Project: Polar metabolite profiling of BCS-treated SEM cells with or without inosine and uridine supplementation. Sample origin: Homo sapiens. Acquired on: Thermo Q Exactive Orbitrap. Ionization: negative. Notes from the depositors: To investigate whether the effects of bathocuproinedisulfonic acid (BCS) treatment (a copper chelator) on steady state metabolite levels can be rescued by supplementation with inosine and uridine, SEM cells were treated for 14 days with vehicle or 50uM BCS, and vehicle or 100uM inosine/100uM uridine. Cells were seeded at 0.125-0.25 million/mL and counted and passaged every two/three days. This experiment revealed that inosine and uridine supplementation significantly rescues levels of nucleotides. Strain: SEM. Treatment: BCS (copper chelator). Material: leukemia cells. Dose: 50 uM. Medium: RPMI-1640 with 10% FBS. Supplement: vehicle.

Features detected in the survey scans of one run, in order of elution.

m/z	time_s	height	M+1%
202.984	763	6.1e4	-
286.971	763	5.6e4	-
210.034	763	4.5e4	-
173.083	763	4.0e4	-
549.109	763	3.8e4	-
236.106	763	3.6e4	-
100.004	763	3.6e4	-
86.758	763	3.1e4	-
469.083	763	2.8e4	-
263.004	763	2.6e4	-
229.959	765	9.5e5	10
128.037	765	8.6e5	-
301.020	765	9.4e4	-
138.969	765	8.9e4	-
335.026	765	8.0e4	-
584.977	765	7.5e4	-
490.874	765	6.0e4	-
263.041	765	5.6e4	-
241.036	765	5.3e4	-
235.010	765	4.8e4	-
157.052	765	4.4e4	-
281.249	765	4.3e4	-
182.994	765	3.8e4	-
505.064	765	3.1e4	-
289.029	765	2.5e4	-
143.977	766	3.4e5	-
428.933	766	7.5e4	-
304.039	766	5.2e4	-
243.015	766	4.6e4	-
261.062	766	3.6e4	-
245.039	766	3.5e4	-
187.967	767	7.2e5	-
591.084	767	8.9e4	-
113.979	767	4.7e4	-
96.985	767	3.7e4	-
357.010	767	3.4e4	-
298.914	767	3.1e4	-
213.988	767	2.7e4	-
166.052	767	2.3e4	-
659.092	768	4.3e4	-
